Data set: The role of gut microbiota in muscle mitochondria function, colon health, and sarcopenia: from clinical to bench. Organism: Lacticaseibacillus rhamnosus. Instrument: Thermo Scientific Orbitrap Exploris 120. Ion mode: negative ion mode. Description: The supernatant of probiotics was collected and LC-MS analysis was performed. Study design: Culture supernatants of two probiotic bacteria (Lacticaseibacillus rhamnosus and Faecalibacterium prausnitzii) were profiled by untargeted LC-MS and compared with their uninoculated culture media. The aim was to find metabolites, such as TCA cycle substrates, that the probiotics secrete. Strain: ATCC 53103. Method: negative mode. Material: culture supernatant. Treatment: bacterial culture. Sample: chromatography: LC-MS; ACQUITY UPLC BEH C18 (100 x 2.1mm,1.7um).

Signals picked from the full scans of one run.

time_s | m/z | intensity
174 | 322.1 | 4.9e5
174 | 283.3 | 3.8e5
174 | 475.2 | 3.8e5
174 | 112.0 | 1.0e5
174 | 555.3 | 5.8e4
175 | 163.1 | 1.1e6
175 | 352.1 | 7.0e5
175 | 438.2 | 5.1e5
175 | 423.2 | 4.7e5
175 | 428.3 | 3.2e5
175 | 1098.6 | 2.9e5
175 | 382.1 | 1.3e5
176 | 302.1 | 9.5e5
176 | 174.1 | 6.8e5
176 | 403.2 | 3.3e5
176 | 413.1 | 3.2e5
176 | 194.0 | 2.5e5
176 | 117.0 | 1.9e5
176 | 294.1 | 1.6e5
176 | 344.1 | 1.5e6
176 | 541.3 | 1.4e6
176 | 328.2 | 1.3e6
176 | 359.2 | 1.3e6
176 | 448.2 | 1.2e6
176 | 645.3 | 1.1e6
176 | 407.2 | 1.1e6
176 | 325.2 | 1.1e6
176 | 484.3 | 1.0e6
176 | 242.1 | 9.8e5
176 | 282.1 | 8.1e5
176 | 527.2 | 8.0e5
176 | 218.1 | 7.8e5
176 | 420.2 | 7.6e5
176 | 413.2 | 5.5e5
176 | 197.1 | 5.4e5
176 | 348.2 | 3.9e5
176 | 563.3 | 3.6e5
176 | 444.2 | 3.5e5
176 | 508.3 | 3.4e5
176 | 565.3 | 2.2e5
176 | 388.2 | 2.1e5
176 | 457.2 | 1.9e5
176 | 205.1 | 1.3e5
177 | 350.1 | 1.4e6
177 | 278.1 | 1.4e6
177 | 468.3 | 1.3e6
177 | 208.1 | 1.2e6
177 | 95.0 | 1.2e6
177 | 378.2 | 1.2e6
177 | 185.1 | 1.2e6
177 | 230.1 | 1.1e6
177 | 83.0 | 9.9e5
177 | 400.2 | 9.9e5
177 | 316.1 | 9.0e5
177 | 466.3 | 8.7e5
177 | 546.2 | 8.6e5
177 | 373.2 | 7.4e5
177 | 273.1 | 7.3e5
177 | 228.1 | 5.6e5
177 | 166.1 | 5.6e5
177 | 184.1 | 5.5e5
177 | 333.1 | 5.3e5
177 | 281.1 | 5.1e5
177 | 97.0 | 4.9e5
177 | 599.3 | 4.8e5
177 | 357.1 | 4.4e5
177 | 473.2 | 4.2e5
177 | 335.1 | 3.4e5
177 | 233.1 | 3.3e5
177 | 458.2 | 3.1e5
177 | 153.1 | 2.7e5
177 | 190.1 | 2.6e5
177 | 524.3 | 2.6e5
177 | 443.2 | 2.5e5
177 | 343.2 | 2.4e5
177 | 589.3 | 2.1e5
177 | 419.2 | 1.9e5
177 | 311.2 | 1.9e5
177 | 265.0 | 1.9e5
177 | 512.2 | 1.4e5
177 | 339.1 | 1.4e5
177 | 337.1 | 1.3e6
177 | 198.1 | 1.2e6
177 | 471.1 | 7.5e5
177 | 324.1 | 6.8e5
177 | 147.1 | 6.6e5
177 | 321.1 | 6.1e5
177 | 498.2 | 5.3e5
177 | 466.2 | 5.3e5
177 | 761.4 | 1.9e5
178 | 674.4 | 1.4e6
178 | 80.0 | 1.0e6
179 | 286.1 | 9.7e5
179 | 271.1 | 8.8e5
179 | 320.1 | 2.9e5
179 | 249.1 | 2.1e5
179 | 165.0 | 1.3e6
179 | 338.2 | 7.8e5
179 | 243.1 | 6.8e5
179 | 248.1 | 5.5e5
179 | 221.1 | 5.0e5
179 | 251.1 | 4.8e5
179 | 430.2 | 4.8e5
179 | 191.1 | 4.0e5
179 | 454.2 | 3.7e5
179 | 582.3 | 3.3e5
179 | 155.1 | 3.3e5
179 | 559.3 | 3.2e5
179 | 273.1 | 3.1e5
179 | 429.2 | 2.9e5
179 | 629.3 | 2.3e5
179 | 497.3 | 1.9e5
179 | 234.1 | 1.9e5
179 | 465.2 | 1.8e5
180 | 690.3 | 1.2e6
180 | 440.2 | 9.3e5
180 | 254.1 | 8.7e5
180 | 212.1 | 7.1e5
180 | 415.2 | 6.8e5
180 | 169.0 | 4.7e5
180 | 511.3 | 4.2e5
180 | 232.1 | 4.2e5
180 | 456.2 | 3.7e5
180 | 492.3 | 3.5e5
180 | 450.2 | 3.1e5
180 | 519.3 | 3.1e5
180 | 549.2 | 1.9e5
181 | 732.4 | 3.3e5
181 | 315.2 | 1.5e6
181 | 185.1 | 1.5e6
181 | 551.3 | 1.3e6
181 | 427.2 | 1.2e6
181 | 272.1 | 1.1e6
181 | 332.1 | 9.6e5
181 | 672.3 | 8.7e5
181 | 531.3 | 7.4e5
181 | 464.2 | 7.0e5
181 | 598.3 | 6.9e5
181 | 371.2 | 5.8e5
181 | 625.4 | 5.4e5
181 | 412.2 | 5.4e5
181 | 615.3 | 3.6e5
181 | 612.3 | 2.4e5
181 | 463.2 | 2.0e5
182 | 279.1 | 1.5e6
182 | 452.2 | 1.3e6
182 | 196.1 | 1.2e6
182 | 499.2 | 1.0e6
182 | 202.1 | 7.8e5
182 | 501.3 | 7.7e5
182 | 74.0 | 5.6e5
182 | 493.2 | 1.9e5
183 | 162.0 | 6.7e5
183 | 514.2 | 4.8e5
183 | 283.1 | 6.2e5
183 | 283.3 | 4.5e5
183 | 281.2 | 2.2e5
184 | 278.1 | 1.2e6
184 | 422.0 | 6.8e5
184 | 256.0 | 6.4e5
184 | 519.9 | 6.0e5
185 | 337.0 | 7.7e5
185 | 255.2 | 5.1e5
185 | 435.0 | 5.1e5
185 | 206.1 | 3.4e5
185 | 216.0 | 2.0e5
185 | 504.2 | 1.8e5
185 | 229.1 | 7.5e5
185 | 112.0 | 1.3e5
185 | 482.9 | 9.6e4
186 | 942.8 | 2.9e5
186 | 188.0 | 1.9e5
186 | 317.0 | 1.5e5
186 | 467.0 | 1.4e5
186 | 629.9 | 7.8e4
186 | 788.8 | 6.7e4
187 | 746.9 | 1.4e6
187 | 842.8 | 1.2e6
187 | 310.0 | 8.7e5
187 | 605.9 | 8.0e5
187 | 140.0 | 7.4e5
187 | 844.8 | 7.2e5
187 | 703.9 | 6.2e5
187 | 940.8 | 4.2e5
187 | 882.8 | 4.2e5
187 | 480.9 | 3.6e5
187 | 433.9 | 3.0e5
187 | 786.8 | 2.8e5
187 | 335.9 | 2.6e5
187 | 884.8 | 2.4e5
187 | 1038.8 | 2.4e5
187 | 578.9 | 2.3e5
187 | 398.2 | 2.2e5
187 | 982.7 | 1.9e5
187 | 1080.7 | 1.8e5
187 | 1040.8 | 1.8e5
187 | 301.1 | 1.7e5
187 | 192.0 | 1.7e5
187 | 937.8 | 1.4e5
187 | 1078.7 | 1.4e5
